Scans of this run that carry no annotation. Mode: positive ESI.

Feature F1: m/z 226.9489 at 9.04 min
| m/z | rel. int. |
|---|---|
| 80.950 | 7 |
| 90.977 | 100 |
| 118.052 | 7 |
| 118.973 | 7 |
| 148.087 | 13 |
| 155.062 | 6 |
| 158.919 | 6 |
| 158.964 | 45 |
| 168.041 | 6 |
| 186.982 | 6 |

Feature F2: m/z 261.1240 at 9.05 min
| m/z | rel. int. |
|---|---|
| 80.950 | 40 |
| 90.978 | 100 |
| 116.967 | 20 |
| 126.027 | 20 |
| 187.096 | 31 |
| 203.059 | 21 |
| 214.984 | 36 |
| 219.007 | 22 |
| 221.125 | 39 |
| 259.272 | 24 |

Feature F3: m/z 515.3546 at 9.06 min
| m/z | rel. int. |
|---|---|
| 123.038 | 11 |
| 182.895 | 12 |
| 184.885 | 15 |
| 211.092 | 11 |
| 263.954 | 9 |
| 322.106 | 9 |
| 373.890 | 11 |
| 402.062 | 11 |
| 513.236 | 11 |
| 515.355 | 100 |

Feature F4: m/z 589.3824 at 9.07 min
| m/z | rel. int. |
|---|---|
| 81.032 | 3 |
| 87.045 | 4 |
| 158.964 | 3 |
| 314.884 | 4 |
| 365.152 | 3 |
| 494.894 | 4 |
| 587.302 | 3 |
| 587.373 | 4 |
| 587.548 | 100 |
| 589.381 | 19 |

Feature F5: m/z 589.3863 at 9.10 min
| m/z | rel. int. |
|---|---|
| 162.995 | 6 |
| 184.889 | 5 |
| 216.890 | 7 |
| 226.952 | 5 |
| 368.949 | 5 |
| 587.451 | 9 |
| 587.550 | 100 |
| 587.614 | 5 |
| 587.648 | 5 |
| 589.384 | 12 |

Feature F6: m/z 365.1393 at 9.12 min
| m/z | rel. int. |
|---|---|
| 90.977 | 8 |
| 151.005 | 5 |
| 158.963 | 10 |
| 184.890 | 5 |
| 226.954 | 11 |
| 263.951 | 4 |
| 276.971 | 4 |
| 320.868 | 6 |
| 362.939 | 5 |
| 365.135 | 100 |

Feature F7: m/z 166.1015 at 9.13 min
| m/z | rel. int. |
|---|---|
| 83.060 | 2 |
| 108.071 | 2 |
| 110.062 | 2 |
| 124.087 | 86 |
| 125.073 | 7 |
| 125.091 | 5 |
| 148.088 | 11 |
| 149.025 | 2 |
| 149.080 | 2 |
| 166.098 | 100 |

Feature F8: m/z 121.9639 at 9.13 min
| m/z | rel. int. |
|---|---|
| 82.068 | 6 |
| 95.059 | 8 |
| 121.966 | 100 |

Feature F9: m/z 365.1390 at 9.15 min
| m/z | rel. int. |
|---|---|
| 90.977 | 10 |
| 133.101 | 3 |
| 158.958 | 2 |
| 209.074 | 3 |
| 226.951 | 10 |
| 252.885 | 5 |
| 264.998 | 2 |
| 297.162 | 2 |
| 363.162 | 2 |
| 365.136 | 100 |

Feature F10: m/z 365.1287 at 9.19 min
| m/z | rel. int. |
|---|---|
| 90.980 | 77 |
| 115.073 | 34 |
| 147.011 | 28 |
| 151.094 | 25 |
| 158.963 | 63 |
| 184.889 | 58 |
| 200.050 | 26 |
| 226.951 | 100 |
| 305.220 | 27 |
| 305.309 | 29 |

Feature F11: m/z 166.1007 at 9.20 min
| m/z | rel. int. |
|---|---|
| 84.044 | 9 |
| 107.059 | 3 |
| 124.086 | 100 |
| 125.085 | 18 |
| 126.082 | 3 |
| 148.084 | 7 |
| 149.071 | 2 |
| 149.086 | 2 |
| 166.098 | 84 |

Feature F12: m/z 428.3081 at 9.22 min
| m/z | rel. int. |
|---|---|
| 90.978 | 92 |
| 158.965 | 37 |
| 184.888 | 34 |
| 190.898 | 21 |
| 208.029 | 16 |
| 226.950 | 100 |
| 233.024 | 22 |
| 239.107 | 19 |
| 289.093 | 21 |
| 428.303 | 92 |

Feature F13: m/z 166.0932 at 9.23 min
| m/z | rel. int. |
|---|---|
| 83.061 | 7 |
| 84.045 | 4 |
| 107.059 | 10 |
| 123.053 | 3 |
| 123.912 | 4 |
| 124.087 | 100 |
| 125.052 | 4 |
| 125.070 | 9 |
| 148.089 | 9 |
| 149.077 | 4 |

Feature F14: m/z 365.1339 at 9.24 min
| m/z | rel. int. |
|---|---|
| 90.976 | 11 |
| 158.964 | 13 |
| 162.996 | 2 |
| 226.944 | 7 |
| 240.128 | 2 |
| 296.988 | 2 |
| 307.139 | 3 |
| 309.002 | 3 |
| 363.261 | 4 |
| 365.137 | 100 |

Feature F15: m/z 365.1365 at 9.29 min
| m/z | rel. int. |
|---|---|
| 90.962 | 4 |
| 90.977 | 13 |
| 147.013 | 3 |
| 158.966 | 5 |
| 162.994 | 3 |
| 213.986 | 4 |
| 226.950 | 6 |
| 237.108 | 3 |
| 299.117 | 5 |
| 365.136 | 100 |

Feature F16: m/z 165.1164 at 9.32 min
| m/z | rel. int. |
|---|---|
| 81.902 | 6 |
| 84.034 | 5 |
| 97.069 | 4 |
| 107.053 | 4 |
| 124.087 | 100 |
| 124.113 | 5 |
| 125.071 | 5 |
| 126.073 | 3 |
| 148.088 | 18 |

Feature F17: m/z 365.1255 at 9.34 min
| m/z | rel. int. |
|---|---|
| 90.976 | 100 |
| 113.068 | 18 |
| 158.964 | 48 |
| 162.996 | 19 |
| 184.888 | 21 |
| 195.098 | 27 |
| 209.065 | 20 |
| 223.093 | 17 |
| 226.946 | 37 |
| 347.159 | 17 |

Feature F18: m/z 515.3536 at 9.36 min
| m/z | rel. int. |
|---|---|
| 169.026 | 11 |
| 184.899 | 10 |
| 197.077 | 11 |
| 202.843 | 12 |
| 226.950 | 15 |
| 296.894 | 10 |
| 446.814 | 12 |
| 494.503 | 13 |
| 513.341 | 13 |
| 515.351 | 100 |

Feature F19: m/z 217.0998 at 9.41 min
| m/z | rel. int. |
|---|---|
| 80.948 | 100 |
| 82.945 | 24 |
| 90.978 | 17 |
| 137.101 | 18 |
| 141.927 | 26 |
| 158.959 | 14 |
| 164.116 | 16 |
| 173.993 | 18 |
| 174.990 | 19 |
| 176.125 | 19 |

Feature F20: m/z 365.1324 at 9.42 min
| m/z | rel. int. |
|---|---|
| 82.943 | 4 |
| 90.976 | 10 |
| 97.907 | 2 |
| 158.964 | 8 |
| 184.887 | 3 |
| 205.120 | 3 |
| 226.951 | 4 |
| 261.224 | 2 |
| 316.961 | 2 |
| 365.135 | 100 |

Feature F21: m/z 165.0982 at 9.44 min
| m/z | rel. int. |
|---|---|
| 107.061 | 7 |
| 119.973 | 3 |
| 123.088 | 7 |
| 124.086 | 100 |
| 125.073 | 6 |
| 148.089 | 20 |
| 149.038 | 4 |
| 149.096 | 3 |

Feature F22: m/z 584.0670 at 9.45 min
| m/z | rel. int. |
|---|---|
| 195.972 | 31 |
| 216.922 | 19 |
| 235.964 | 25 |
| 263.959 | 33 |
| 282.284 | 23 |
| 331.947 | 29 |
| 368.952 | 27 |
| 399.929 | 27 |
| 582.373 | 100 |
| 584.061 | 23 |

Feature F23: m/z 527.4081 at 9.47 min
| m/z | rel. int. |
|---|---|
| 90.977 | 34 |
| 158.965 | 30 |
| 226.951 | 21 |
| 245.152 | 13 |
| 291.877 | 14 |
| 307.155 | 17 |
| 327.227 | 36 |
| 368.941 | 15 |
| 525.446 | 13 |
| 527.407 | 100 |

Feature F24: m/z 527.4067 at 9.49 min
| m/z | rel. int. |
|---|---|
| 195.969 | 11 |
| 197.080 | 10 |
| 226.952 | 33 |
| 245.146 | 36 |
| 251.166 | 10 |
| 327.225 | 51 |
| 525.257 | 16 |
| 525.375 | 10 |
| 525.454 | 12 |
| 527.407 | 100 |

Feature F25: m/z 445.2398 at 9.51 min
| m/z | rel. int. |
|---|---|
| 102.073 | 5 |
| 139.083 | 6 |
| 179.067 | 8 |
| 263.958 | 14 |
| 315.105 | 8 |
| 399.227 | 5 |
| 443.197 | 8 |
| 443.247 | 19 |
| 443.334 | 63 |
| 445.239 | 100 |

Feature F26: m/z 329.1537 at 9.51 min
| m/z | rel. int. |
|---|---|
| 90.977 | 61 |
| 149.060 | 24 |
| 158.961 | 31 |
| 197.079 | 14 |
| 203.051 | 15 |
| 207.124 | 23 |
| 230.147 | 11 |
| 285.072 | 12 |
| 327.138 | 17 |
| 329.156 | 100 |

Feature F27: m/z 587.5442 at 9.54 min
| m/z | rel. int. |
|---|---|
| 89.061 | 8 |
| 140.957 | 11 |
| 157.123 | 9 |
| 158.961 | 9 |
| 226.100 | 8 |
| 228.140 | 9 |
| 306.127 | 8 |
| 585.332 | 12 |
| 585.910 | 8 |
| 587.547 | 100 |

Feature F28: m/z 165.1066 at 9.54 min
| m/z | rel. int. |
|---|---|
| 83.061 | 4 |
| 84.042 | 9 |
| 87.042 | 7 |
| 107.057 | 7 |
| 121.074 | 5 |
| 124.087 | 100 |
| 124.113 | 5 |
| 125.081 | 15 |
| 148.086 | 17 |
| 149.081 | 8 |

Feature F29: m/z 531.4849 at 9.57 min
| m/z | rel. int. |
|---|---|
| 90.975 | 4 |
| 158.967 | 12 |
| 195.972 | 5 |
| 226.949 | 22 |
| 248.143 | 4 |
| 335.983 | 4 |
| 529.242 | 4 |
| 529.373 | 9 |
| 529.411 | 4 |
| 531.487 | 100 |

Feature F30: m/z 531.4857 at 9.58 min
| m/z | rel. int. |
|---|---|
| 90.976 | 3 |
| 158.962 | 3 |
| 171.122 | 2 |
| 190.020 | 3 |
| 226.951 | 17 |
| 235.966 | 4 |
| 326.982 | 2 |
| 331.947 | 2 |
| 529.404 | 3 |
| 531.488 | 100 |

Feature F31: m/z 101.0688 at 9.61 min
| m/z | rel. int. |
|---|---|
| 83.084 | 10 |
| 101.070 | 100 |

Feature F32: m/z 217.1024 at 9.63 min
| m/z | rel. int. |
|---|---|
| 80.948 | 17 |
| 90.975 | 12 |
| 136.061 | 3 |
| 158.964 | 4 |
| 159.093 | 5 |
| 175.095 | 7 |
| 176.119 | 5 |
| 199.099 | 3 |
| 200.959 | 3 |
| 217.104 | 100 |

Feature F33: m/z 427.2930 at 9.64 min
| m/z | rel. int. |
|---|---|
| 90.972 | 61 |
| 123.041 | 28 |
| 190.013 | 35 |
| 226.954 | 100 |
| 235.129 | 29 |
| 258.008 | 27 |
| 291.151 | 27 |
| 409.306 | 29 |
| 425.188 | 28 |
| 425.246 | 46 |

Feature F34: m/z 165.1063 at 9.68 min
| m/z | rel. int. |
|---|---|
| 83.060 | 16 |
| 107.062 | 4 |
| 110.093 | 3 |
| 121.078 | 5 |
| 124.086 | 100 |
| 125.070 | 8 |
| 125.089 | 6 |
| 136.086 | 3 |
| 148.088 | 17 |
| 165.110 | 22 |

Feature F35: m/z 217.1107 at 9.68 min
| m/z | rel. int. |
|---|---|
| 80.947 | 100 |
| 82.942 | 13 |
| 90.976 | 51 |
| 105.005 | 12 |
| 134.070 | 17 |
| 147.967 | 8 |
| 160.094 | 9 |
| 170.964 | 12 |
| 172.074 | 8 |
| 175.034 | 12 |

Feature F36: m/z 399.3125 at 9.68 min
| m/z | rel. int. |
|---|---|
| 128.943 | 5 |
| 133.972 | 5 |
| 190.025 | 5 |
| 190.914 | 6 |
| 269.110 | 8 |
| 276.314 | 6 |
| 315.141 | 6 |
| 353.238 | 5 |
| 397.326 | 7 |
| 399.309 | 100 |

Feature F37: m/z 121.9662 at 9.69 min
| m/z | rel. int. |
|---|---|
| 95.017 | 5 |
| 98.951 | 11 |
| 121.967 | 100 |

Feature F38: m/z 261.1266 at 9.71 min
| m/z | rel. int. |
|---|---|
| 90.976 | 17 |
| 126.027 | 31 |
| 126.066 | 7 |
| 138.107 | 6 |
| 150.100 | 6 |
| 174.099 | 6 |
| 204.152 | 8 |
| 219.108 | 6 |
| 222.155 | 7 |
| 261.130 | 100 |

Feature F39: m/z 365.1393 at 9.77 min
| m/z | rel. int. |
|---|---|
| 90.975 | 14 |
| 158.939 | 3 |
| 158.963 | 4 |
| 184.888 | 4 |
| 226.953 | 16 |
| 243.093 | 3 |
| 298.977 | 3 |
| 352.759 | 3 |
| 363.166 | 3 |
| 365.135 | 100 |

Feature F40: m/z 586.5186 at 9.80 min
| m/z | rel. int. |
|---|---|
| 90.976 | 28 |
| 195.967 | 36 |
| 213.975 | 29 |
| 216.918 | 33 |
| 233.028 | 28 |
| 283.276 | 47 |
| 368.953 | 36 |
| 582.859 | 39 |
| 583.390 | 43 |
| 586.523 | 100 |

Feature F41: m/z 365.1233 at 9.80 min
| m/z | rel. int. |
|---|---|
| 90.977 | 54 |
| 91.984 | 15 |
| 97.064 | 16 |
| 158.957 | 35 |
| 159.972 | 25 |
| 182.087 | 14 |
| 195.121 | 13 |
| 226.952 | 100 |
| 277.990 | 15 |
| 293.138 | 15 |

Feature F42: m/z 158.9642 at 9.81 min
| m/z | rel. int. |
|---|---|
| 90.956 | 13 |
| 90.976 | 100 |
| 121.965 | 3 |

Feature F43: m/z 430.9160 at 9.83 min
| m/z | rel. int. |
|---|---|
| 90.975 | 33 |
| 104.007 | 9 |
| 135.072 | 9 |
| 158.964 | 24 |
| 217.019 | 9 |
| 226.950 | 100 |
| 428.305 | 29 |
| 429.230 | 14 |
| 429.282 | 46 |
| 429.334 | 12 |

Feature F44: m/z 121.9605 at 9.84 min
| m/z | rel. int. |
|---|---|
| 83.061 | 100 |

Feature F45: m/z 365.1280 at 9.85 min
| m/z | rel. int. |
|---|---|
| 86.001 | 2 |
| 90.976 | 12 |
| 158.963 | 11 |
| 191.017 | 2 |
| 226.950 | 13 |
| 243.215 | 2 |
| 270.888 | 2 |
| 295.893 | 2 |
| 363.197 | 4 |
| 365.133 | 100 |

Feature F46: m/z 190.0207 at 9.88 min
| m/z | rel. int. |
|---|---|
| 87.976 | 100 |
| 104.007 | 45 |
| 123.010 | 8 |
| 137.097 | 6 |
| 147.012 | 8 |
| 148.008 | 8 |
| 149.108 | 7 |
| 150.072 | 8 |
| 172.086 | 10 |
| 188.124 | 8 |

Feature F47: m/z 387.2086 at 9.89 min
| m/z | rel. int. |
|---|---|
| 169.037 | 66 |
| 181.088 | 41 |
| 184.985 | 40 |
| 191.011 | 43 |
| 216.929 | 40 |
| 218.921 | 37 |
| 299.017 | 29 |
| 317.202 | 31 |
| 343.216 | 30 |
| 385.263 | 100 |

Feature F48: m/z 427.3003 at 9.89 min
| m/z | rel. int. |
|---|---|
| 90.976 | 21 |
| 123.042 | 12 |
| 226.949 | 16 |
| 237.108 | 9 |
| 282.102 | 8 |
| 300.982 | 9 |
| 425.163 | 8 |
| 425.212 | 17 |
| 425.244 | 15 |
| 427.304 | 100 |

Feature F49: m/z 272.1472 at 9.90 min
| m/z | rel. int. |
|---|---|
| 135.003 | 30 |
| 149.089 | 32 |
| 163.093 | 15 |
| 175.104 | 21 |
| 204.985 | 15 |
| 212.114 | 22 |
| 230.138 | 100 |
| 231.124 | 61 |
| 256.222 | 21 |
| 270.276 | 89 |

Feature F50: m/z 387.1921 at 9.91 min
| m/z | rel. int. |
|---|---|
| 169.086 | 22 |
| 173.992 | 18 |
| 216.920 | 57 |
| 255.115 | 18 |
| 327.220 | 18 |
| 385.027 | 19 |
| 385.171 | 49 |
| 385.228 | 31 |
| 385.260 | 100 |
| 385.285 | 86 |

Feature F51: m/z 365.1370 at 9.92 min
| m/z | rel. int. |
|---|---|
| 87.978 | 3 |
| 90.977 | 17 |
| 158.964 | 13 |
| 179.098 | 3 |
| 226.929 | 3 |
| 226.951 | 7 |
| 240.962 | 3 |
| 277.181 | 3 |
| 305.167 | 3 |
| 365.136 | 100 |

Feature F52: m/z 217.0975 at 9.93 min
| m/z | rel. int. |
|---|---|
| 80.946 | 100 |
| 90.975 | 64 |
| 105.002 | 15 |
| 135.062 | 15 |
| 143.075 | 16 |
| 148.010 | 29 |
| 160.087 | 17 |
| 176.111 | 24 |
| 199.090 | 10 |

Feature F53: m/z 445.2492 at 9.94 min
| m/z | rel. int. |
|---|---|
| 90.976 | 12 |
| 131.087 | 9 |
| 179.064 | 9 |
| 195.966 | 21 |
| 226.950 | 19 |
| 263.960 | 18 |
| 306.130 | 9 |
| 443.104 | 9 |
| 443.241 | 10 |
| 443.333 | 100 |

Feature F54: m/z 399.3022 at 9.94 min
| m/z | rel. int. |
|---|---|
| 91.001 | 6 |
| 147.014 | 12 |
| 158.958 | 6 |
| 234.021 | 6 |
| 254.118 | 6 |
| 256.983 | 6 |
| 267.120 | 8 |
| 328.017 | 6 |
| 337.054 | 6 |
| 399.307 | 100 |

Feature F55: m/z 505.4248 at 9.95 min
| m/z | rel. int. |
|---|---|
| 104.006 | 7 |
| 233.027 | 6 |
| 337.105 | 6 |
| 339.180 | 5 |
| 369.001 | 5 |
| 458.272 | 8 |
| 468.968 | 6 |
| 503.208 | 6 |
| 503.284 | 100 |
| 505.420 | 28 |

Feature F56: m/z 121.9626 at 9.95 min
| m/z | rel. int. |
|---|---|
| 82.065 | 9 |
| 95.059 | 9 |
| 121.965 | 100 |

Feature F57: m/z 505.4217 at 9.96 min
| m/z | rel. int. |
|---|---|
| 135.003 | 7 |
| 233.028 | 8 |
| 298.972 | 5 |
| 399.226 | 7 |
| 457.290 | 9 |
| 458.281 | 6 |
| 503.197 | 11 |
| 503.284 | 100 |
| 503.411 | 6 |
| 505.424 | 55 |

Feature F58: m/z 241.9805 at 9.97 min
| m/z | rel. int. |
|---|---|
| 87.977 | 40 |
| 90.980 | 32 |
| 106.949 | 29 |
| 107.969 | 100 |
| 143.046 | 40 |
| 152.965 | 26 |
| 217.143 | 44 |
| 225.158 | 25 |
| 229.097 | 46 |

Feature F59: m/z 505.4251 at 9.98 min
| m/z | rel. int. |
|---|---|
| 135.006 | 8 |
| 163.035 | 8 |
| 320.869 | 9 |
| 338.115 | 11 |
| 389.888 | 9 |
| 389.909 | 9 |
| 457.283 | 11 |
| 503.281 | 71 |
| 503.375 | 10 |
| 505.424 | 100 |

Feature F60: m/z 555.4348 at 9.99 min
| m/z | rel. int. |
|---|---|
| 87.042 | 5 |
| 204.128 | 5 |
| 273.181 | 21 |
| 301.216 | 4 |
| 327.181 | 4 |
| 327.226 | 35 |
| 328.229 | 5 |
| 553.351 | 19 |
| 553.830 | 6 |
| 555.436 | 100 |

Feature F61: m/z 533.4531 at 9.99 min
| m/z | rel. int. |
|---|---|
| 87.973 | 16 |
| 90.974 | 12 |
| 158.962 | 21 |
| 195.945 | 12 |
| 226.949 | 68 |
| 265.252 | 12 |
| 282.282 | 17 |
| 531.333 | 19 |
| 531.379 | 36 |
| 533.459 | 100 |

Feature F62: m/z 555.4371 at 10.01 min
| m/z | rel. int. |
|---|---|
| 273.179 | 39 |
| 300.204 | 8 |
| 301.206 | 11 |
| 327.226 | 43 |
| 328.239 | 5 |
| 420.883 | 5 |
| 552.624 | 8 |
| 553.355 | 13 |
| 553.841 | 7 |
| 555.435 | 100 |

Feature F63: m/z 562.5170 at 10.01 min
| m/z | rel. int. |
|---|---|
| 226.949 | 11 |
| 282.291 | 11 |
| 516.306 | 12 |
| 559.376 | 88 |
| 559.470 | 49 |
| 559.521 | 79 |
| 560.370 | 34 |
| 560.476 | 28 |
| 560.532 | 24 |
| 562.510 | 100 |

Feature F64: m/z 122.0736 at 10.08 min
| m/z | rel. int. |
|---|---|
| 105.045 | 53 |
| 122.071 | 100 |

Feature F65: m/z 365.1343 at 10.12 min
| m/z | rel. int. |
|---|---|
| 90.976 | 18 |
| 122.036 | 2 |
| 158.965 | 9 |
| 226.952 | 7 |
| 278.913 | 2 |
| 297.005 | 2 |
| 299.135 | 3 |
| 305.099 | 2 |
| 363.176 | 7 |
| 365.137 | 100 |

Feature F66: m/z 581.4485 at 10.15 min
| m/z | rel. int. |
|---|---|
| 90.977 | 45 |
| 195.968 | 16 |
| 226.953 | 18 |
| 235.964 | 16 |
| 301.204 | 53 |
| 325.215 | 77 |
| 326.211 | 24 |
| 578.475 | 17 |
| 579.328 | 18 |
| 581.450 | 100 |

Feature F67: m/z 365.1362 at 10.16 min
| m/z | rel. int. |
|---|---|
| 90.977 | 13 |
| 110.885 | 3 |
| 144.002 | 2 |
| 158.961 | 14 |
| 193.079 | 2 |
| 226.955 | 5 |
| 232.998 | 2 |
| 363.161 | 3 |
| 363.215 | 4 |
| 365.135 | 100 |

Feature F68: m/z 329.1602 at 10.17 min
| m/z | rel. int. |
|---|---|
| 83.059 | 7 |
| 90.975 | 8 |
| 149.065 | 7 |
| 190.904 | 8 |
| 197.053 | 7 |
| 207.125 | 11 |
| 237.112 | 11 |
| 261.073 | 10 |
| 283.153 | 8 |
| 329.159 | 100 |

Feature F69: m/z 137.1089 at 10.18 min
| m/z | rel. int. |
|---|---|
| 79.052 | 6 |
| 107.073 | 6 |
| 109.073 | 7 |
| 110.072 | 5 |
| 137.107 | 100 |

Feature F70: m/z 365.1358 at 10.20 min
| m/z | rel. int. |
|---|---|
| 90.976 | 13 |
| 101.069 | 2 |
| 129.985 | 3 |
| 158.964 | 9 |
| 226.952 | 22 |
| 243.105 | 4 |
| 297.118 | 2 |
| 363.175 | 3 |
| 363.204 | 3 |
| 365.135 | 100 |

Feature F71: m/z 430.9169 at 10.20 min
| m/z | rel. int. |
|---|---|
| 90.975 | 29 |
| 104.007 | 8 |
| 127.085 | 7 |
| 158.964 | 11 |
| 226.950 | 100 |
| 275.187 | 9 |
| 296.901 | 9 |
| 428.305 | 17 |
| 429.291 | 46 |
| 429.363 | 7 |

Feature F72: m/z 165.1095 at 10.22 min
| m/z | rel. int. |
|---|---|
| 107.065 | 5 |
| 123.094 | 5 |
| 124.057 | 10 |
| 124.088 | 100 |
| 125.071 | 13 |
| 131.069 | 4 |
| 138.104 | 7 |
| 148.087 | 10 |
| 149.090 | 4 |
| 149.114 | 5 |

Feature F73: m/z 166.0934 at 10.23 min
| m/z | rel. int. |
|---|---|
| 107.059 | 2 |
| 111.907 | 1 |
| 124.087 | 42 |
| 125.048 | 2 |
| 125.079 | 6 |
| 126.066 | 2 |
| 126.081 | 1 |
| 147.087 | 2 |
| 148.088 | 3 |
| 166.097 | 100 |

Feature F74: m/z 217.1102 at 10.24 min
| m/z | rel. int. |
|---|---|
| 80.947 | 97 |
| 90.977 | 100 |
| 108.984 | 20 |
| 134.069 | 24 |
| 161.089 | 25 |
| 173.988 | 23 |
| 175.098 | 17 |
| 187.102 | 18 |
| 199.096 | 27 |
| 213.176 | 37 |

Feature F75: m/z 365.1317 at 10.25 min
| m/z | rel. int. |
|---|---|
| 90.976 | 11 |
| 123.038 | 2 |
| 151.095 | 1 |
| 158.963 | 11 |
| 181.081 | 1 |
| 226.949 | 10 |
| 230.995 | 1 |
| 363.216 | 2 |
| 363.306 | 2 |
| 365.137 | 100 |

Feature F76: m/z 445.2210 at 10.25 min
| m/z | rel. int. |
|---|---|
| 184.002 | 18 |
| 233.000 | 18 |
| 254.989 | 21 |
| 255.061 | 23 |
| 263.958 | 26 |
| 343.177 | 24 |
| 399.260 | 21 |
| 443.251 | 40 |
| 443.294 | 31 |
| 443.332 | 100 |

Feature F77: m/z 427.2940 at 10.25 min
| m/z | rel. int. |
|---|---|
| 90.975 | 92 |
| 148.011 | 32 |
| 158.965 | 78 |
| 172.998 | 18 |
| 226.950 | 100 |
| 269.023 | 23 |
| 332.677 | 20 |
| 368.203 | 18 |
| 425.223 | 42 |
| 425.285 | 41 |

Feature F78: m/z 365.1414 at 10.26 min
| m/z | rel. int. |
|---|---|
| 90.977 | 100 |
| 158.963 | 82 |
| 226.951 | 100 |
| 253.132 | 13 |
| 296.142 | 12 |
| 363.151 | 27 |
| 363.179 | 20 |
| 363.219 | 14 |
| 363.253 | 14 |
| 363.399 | 13 |

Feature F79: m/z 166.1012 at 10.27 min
| m/z | rel. int. |
|---|---|
| 84.043 | 8 |
| 122.091 | 2 |
| 123.091 | 3 |
| 124.086 | 69 |
| 125.066 | 9 |
| 125.087 | 5 |
| 126.067 | 2 |
| 147.053 | 2 |
| 148.089 | 4 |
| 166.098 | 100 |

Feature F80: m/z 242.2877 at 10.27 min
| m/z | rel. int. |
|---|---|
| 85.102 | 6 |
| 87.977 | 7 |
| 105.007 | 6 |
| 148.085 | 7 |
| 150.076 | 7 |
| 177.049 | 9 |
| 195.960 | 12 |
| 201.093 | 8 |
| 225.122 | 6 |
| 242.285 | 100 |

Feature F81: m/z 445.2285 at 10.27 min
| m/z | rel. int. |
|---|---|
| 195.967 | 14 |
| 259.019 | 9 |
| 315.101 | 15 |
| 331.945 | 16 |
| 337.104 | 10 |
| 370.360 | 8 |
| 399.928 | 10 |
| 442.379 | 13 |
| 443.297 | 31 |
| 443.333 | 100 |

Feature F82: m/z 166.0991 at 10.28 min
| m/z | rel. int. |
|---|---|
| 81.042 | 3 |
| 83.058 | 3 |
| 84.042 | 2 |
| 124.086 | 79 |
| 125.076 | 9 |
| 126.111 | 2 |
| 151.013 | 2 |
| 166.097 | 100 |

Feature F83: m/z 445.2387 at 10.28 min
| m/z | rel. int. |
|---|---|
| 226.947 | 6 |
| 331.938 | 9 |
| 389.160 | 7 |
| 399.920 | 4 |
| 402.063 | 5 |
| 402.278 | 4 |
| 443.214 | 6 |
| 443.280 | 11 |
| 443.332 | 31 |
| 445.238 | 100 |

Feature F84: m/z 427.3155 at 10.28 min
| m/z | rel. int. |
|---|---|
| 90.980 | 44 |
| 158.959 | 63 |
| 226.951 | 100 |
| 289.175 | 34 |
| 298.016 | 32 |
| 311.134 | 32 |
| 325.169 | 50 |
| 425.168 | 36 |
| 425.211 | 38 |
| 425.255 | 37 |

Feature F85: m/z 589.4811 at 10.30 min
| m/z | rel. int. |
|---|---|
| 148.987 | 11 |
| 195.970 | 20 |
| 235.960 | 15 |
| 286.264 | 9 |
| 295.148 | 11 |
| 331.945 | 10 |
| 494.911 | 11 |
| 554.381 | 10 |
| 587.550 | 100 |
| 589.479 | 23 |

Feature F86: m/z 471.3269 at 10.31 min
| m/z | rel. int. |
|---|---|
| 101.068 | 9 |
| 183.071 | 8 |
| 198.973 | 6 |
| 233.023 | 10 |
| 255.088 | 6 |
| 291.043 | 7 |
| 307.147 | 5 |
| 337.102 | 17 |
| 379.261 | 5 |
| 471.331 | 100 |

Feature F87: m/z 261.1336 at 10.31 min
| m/z | rel. int. |
|---|---|
| 90.977 | 14 |
| 105.005 | 6 |
| 126.029 | 25 |
| 134.999 | 6 |
| 148.013 | 6 |
| 158.966 | 14 |
| 189.088 | 6 |
| 190.023 | 5 |
| 259.144 | 5 |
| 261.132 | 100 |

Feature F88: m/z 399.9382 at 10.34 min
| m/z | rel. int. |
|---|---|
| 155.077 | 31 |
| 175.035 | 48 |
| 213.012 | 40 |
| 233.030 | 100 |
| 258.022 | 51 |
| 264.980 | 32 |
| 305.208 | 31 |
| 321.178 | 38 |
| 360.190 | 32 |
| 381.208 | 39 |

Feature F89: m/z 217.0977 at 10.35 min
| m/z | rel. int. |
|---|---|
| 80.948 | 100 |
| 82.945 | 32 |
| 90.976 | 88 |
| 133.077 | 38 |
| 160.087 | 24 |
| 175.102 | 28 |
| 176.089 | 16 |
| 177.098 | 19 |

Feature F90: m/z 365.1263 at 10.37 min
| m/z | rel. int. |
|---|---|
| 90.975 | 50 |
| 123.038 | 41 |
| 158.964 | 73 |
| 163.074 | 17 |
| 179.069 | 30 |
| 226.953 | 100 |
| 227.970 | 21 |
| 251.036 | 15 |
| 297.068 | 14 |
| 363.173 | 14 |

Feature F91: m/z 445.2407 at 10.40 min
| m/z | rel. int. |
|---|---|
| 152.964 | 8 |
| 226.950 | 19 |
| 233.029 | 10 |
| 263.958 | 15 |
| 331.941 | 13 |
| 399.235 | 14 |
| 443.216 | 15 |
| 443.253 | 11 |
| 443.333 | 56 |
| 445.237 | 100 |

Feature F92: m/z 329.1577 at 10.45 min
| m/z | rel. int. |
|---|---|
| 90.977 | 28 |
| 91.054 | 6 |
| 158.965 | 10 |
| 183.068 | 8 |
| 184.973 | 7 |
| 195.966 | 6 |
| 255.121 | 6 |
| 283.147 | 10 |
| 327.204 | 9 |
| 329.158 | 100 |

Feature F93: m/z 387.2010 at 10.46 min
| m/z | rel. int. |
|---|---|
| 80.949 | 5 |
| 168.036 | 12 |
| 171.114 | 6 |
| 241.976 | 6 |
| 255.120 | 10 |
| 341.192 | 4 |
| 343.071 | 4 |
| 385.254 | 21 |
| 385.312 | 5 |
| 387.199 | 100 |

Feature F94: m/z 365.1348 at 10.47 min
| m/z | rel. int. |
|---|---|
| 90.975 | 9 |
| 123.041 | 2 |
| 158.962 | 9 |
| 170.035 | 2 |
| 213.032 | 1 |
| 226.951 | 12 |
| 305.173 | 2 |
| 363.180 | 3 |
| 363.246 | 2 |
| 365.137 | 100 |

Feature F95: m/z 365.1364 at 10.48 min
| m/z | rel. int. |
|---|---|
| 90.976 | 10 |
| 105.002 | 1 |
| 158.963 | 10 |
| 160.970 | 3 |
| 191.015 | 1 |
| 226.952 | 16 |
| 243.106 | 2 |
| 296.906 | 2 |
| 363.168 | 3 |
| 365.137 | 100 |

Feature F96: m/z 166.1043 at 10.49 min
| m/z | rel. int. |
|---|---|
| 83.061 | 5 |
| 84.033 | 2 |
| 84.049 | 3 |
| 107.062 | 2 |
| 108.041 | 2 |
| 124.087 | 100 |
| 125.073 | 11 |
| 125.108 | 3 |
| 148.090 | 4 |
| 149.105 | 4 |

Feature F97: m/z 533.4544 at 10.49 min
| m/z | rel. int. |
|---|---|
| 90.975 | 24 |
| 158.964 | 12 |
| 226.950 | 49 |
| 235.122 | 11 |
| 281.297 | 10 |
| 282.282 | 69 |
| 306.262 | 12 |
| 531.319 | 42 |
| 531.486 | 22 |
| 533.459 | 100 |

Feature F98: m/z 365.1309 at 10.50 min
| m/z | rel. int. |
|---|---|
| 90.976 | 100 |
| 91.982 | 11 |
| 158.962 | 45 |
| 226.952 | 54 |
| 263.952 | 11 |
| 265.100 | 11 |
| 295.118 | 10 |
| 320.866 | 11 |
| 359.249 | 10 |
| 363.221 | 10 |

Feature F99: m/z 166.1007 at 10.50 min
| m/z | rel. int. |
|---|---|
| 83.063 | 3 |
| 84.047 | 5 |
| 107.055 | 4 |
| 123.066 | 5 |
| 124.087 | 100 |
| 125.082 | 13 |
| 126.083 | 3 |
| 137.105 | 3 |
| 149.093 | 3 |
| 166.098 | 86 |

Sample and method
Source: Homo sapiens
MS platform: impact
Study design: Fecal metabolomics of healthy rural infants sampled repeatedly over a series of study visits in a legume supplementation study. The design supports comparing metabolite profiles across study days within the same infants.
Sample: time: day 12; material: feces; extract: ethanol-water (9:1); method: C18 reverse phase, ESI positive, Maxis Impact HD; clinical group: healthy
Data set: Malawi Legume Study
Tags: Stool, metabolomics
Accession: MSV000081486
